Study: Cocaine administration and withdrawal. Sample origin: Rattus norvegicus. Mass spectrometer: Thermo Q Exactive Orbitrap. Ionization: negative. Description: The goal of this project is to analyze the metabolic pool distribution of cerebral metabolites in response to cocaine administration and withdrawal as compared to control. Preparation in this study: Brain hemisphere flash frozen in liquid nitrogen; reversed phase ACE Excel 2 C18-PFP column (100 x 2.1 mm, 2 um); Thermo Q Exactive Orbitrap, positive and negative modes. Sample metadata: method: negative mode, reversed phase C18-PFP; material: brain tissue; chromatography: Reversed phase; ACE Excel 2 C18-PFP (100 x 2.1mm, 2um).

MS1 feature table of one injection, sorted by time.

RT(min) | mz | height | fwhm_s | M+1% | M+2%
5.11 | 734.3 | 6.2e3 | 6 | - | -
5.11 | 488.3 | 5.8e3 | 13 | - | -
5.12 | 301.1 | 2.4e4 | 3 | 31 | -
5.12 | 349.2 | 1.0e4 | 6 | - | -
5.12 | 464.2 | 1.0e4 | 3 | - | -
5.12 | 965.3 | 8.5e3 | 4 | - | -
5.12 | 879.6 | 6.6e3 | 6 | - | -
5.12 | 778.0 | 5.9e3 | 5 | - | -
5.12 | 611.4 | 5.8e3 | 5 | - | -
5.12 | 483.3 | 5.6e3 | 10 | - | -
5.12 | 903.1 | 2.1e4 | 4 | - | -
5.12 | 959.3 | 1.2e4 | 1 | - | -
5.12 | 703.2 | 1.2e4 | 1 | - | -
5.12 | 233.3 | 1.2e4 | 2 | - | -
5.12 | 409.4 | 1.1e4 | 6 | - | -
5.12 | 361.4 | 1.0e4 | 3 | - | -
5.12 | 432.3 | 9.1e3 | 3 | - | -
5.12 | 808.8 | 8.1e3 | 6 | - | -
5.12 | 793.3 | 7.3e3 | 7 | - | -
5.12 | 768.3 | 6.9e3 | 6 | - | -
5.12 | 460.4 | 6.5e3 | 6 | - | -
5.12 | 310.2 | 5.9e3 | 4 | - | -
5.12 | 997.1 | 5.8e3 | 5 | 63 | -
5.12 | 801.3 | 5.7e3 | 5 | - | -
5.12 | 629.5 | 5.4e3 | 3 | - | -
5.12 | 822.5 | 5.4e3 | 8 | - | -
5.13 | 498.4 | 2.5e4 | 2 | - | -
5.13 | 337.2 | 2.2e4 | 2 | - | -
5.13 | 329.2 | 1.9e4 | 2 | - | -
5.13 | 288.1 | 1.8e4 | 2 | - | -
5.13 | 251.1 | 1.5e4 | 4 | - | -
5.13 | 417.3 | 1.3e4 | 2 | 39 | -
5.13 | 229.1 | 1.3e4 | 9 | - | -
5.13 | 493.1 | 1.0e4 | 3 | - | -
5.13 | 362.3 | 9.5e3 | 2 | - | -
5.13 | 701.2 | 8.7e3 | 3 | 71 | -
5.13 | 678.6 | 6.8e3 | 4 | - | -
5.14 | 290.2 | 2.7e4 | 2 | - | -
5.14 | 679.3 | 2.0e4 | 3 | - | -
5.14 | 479.3 | 1.8e4 | 2 | - | -
5.14 | 612.5 | 1.4e4 | 2 | 45 | -
5.14 | 741.1 | 9.6e3 | 3 | - | -
5.14 | 411.3 | 9.3e3 | 4 | 29 | -
5.14 | 740.4 | 8.6e3 | 2 | - | -
5.14 | 906.2 | 8.1e3 | 5 | - | -
5.14 | 447.4 | 7.5e3 | 3 | - | -
5.14 | 380.2 | 6.5e3 | 3 | - | -
5.14 | 762.3 | 6.3e3 | 2 | 47 | -
5.14 | 716.3 | 6.2e3 | 4 | - | -
5.14 | 465.4 | 6.0e3 | 3 | - | -
5.14 | 448.4 | 3.4e4 | 2 | 45 | -
5.14 | 235.2 | 2.3e4 | 3 | - | -
5.14 | 863.3 | 1.5e4 | 3 | - | -
5.14 | 907.0 | 1.5e4 | 2 | - | -
5.14 | 408.4 | 1.2e4 | 1 | - | -
5.14 | 430.2 | 1.1e4 | 3 | - | -
5.14 | 722.5 | 9.2e3 | 5 | - | -
5.14 | 515.3 | 8.9e3 | 2 | - | -
5.14 | 815.1 | 6.8e3 | 4 | - | -
5.14 | 850.4 | 6.8e3 | 2 | - | -
5.14 | 984.0 | 6.4e3 | 4 | - | -
5.14 | 754.6 | 6.4e3 | 4 | - | -
5.14 | 151.1 | 6.2e3 | 4 | - | -
5.14 | 304.3 | 5.7e3 | 3 | - | -
5.15 | 457.4 | 3.3e4 | 2 | 39 | -
5.15 | 402.2 | 2.4e4 | 4 | - | -
5.15 | 381.3 | 1.8e4 | 3 | - | -
5.15 | 963.2 | 9.6e3 | 1 | - | -
5.15 | 379.1 | 7.5e3 | 2 | - | -
5.15 | 461.4 | 6.9e3 | 2 | - | -
5.15 | 607.9 | 5.7e3 | 3 | - | -
5.15 | 473.4 | 5.5e3 | 9 | - | -
5.16 | 816.6 | 1.4e4 | 4 | - | -
5.16 | 421.2 | 9.7e3 | 3 | - | -
5.16 | 305.2 | 9.2e3 | 4 | - | -
5.16 | 581.3 | 9.1e3 | 2 | - | -
5.16 | 792.9 | 7.1e3 | 4 | - | -
5.16 | 462.4 | 6.9e3 | 3 | - | -
5.16 | 526.8 | 6.4e3 | 2 | - | -
5.16 | 596.6 | 6.3e3 | 1 | - | -
5.16 | 650.4 | 5.9e3 | 4 | - | -
5.16 | 745.9 | 5.9e3 | 4 | - | -
5.16 | 603.7 | 5.6e3 | 4 | - | -
5.16 | 470.7 | 3.5e4 | 1 | - | -
5.16 | 203.1 | 2.7e4 | 2 | - | -
5.16 | 826.5 | 2.6e4 | 3 | - | -
5.16 | 755.2 | 1.5e4 | 2 | - | -
5.16 | 578.7 | 1.3e4 | 2 | - | -
5.16 | 506.4 | 1.3e4 | 2 | - | -
5.16 | 852.3 | 1.2e4 | 4 | - | -
5.16 | 914.8 | 1.2e4 | 4 | - | -
5.16 | 497.4 | 1.2e4 | 4 | - | -
5.16 | 489.3 | 1.2e4 | 4 | - | -
5.16 | 320.3 | 1.2e4 | 4 | - | -
5.16 | 638.6 | 1.1e4 | 3 | 53 | -
5.16 | 414.3 | 9.2e3 | 2 | - | -
5.16 | 307.2 | 9.1e3 | 2 | - | -
5.16 | 812.5 | 9.1e3 | 3 | - | -
5.16 | 443.5 | 9.0e3 | 6 | - | -
5.16 | 360.3 | 8.8e3 | 4 | - | -
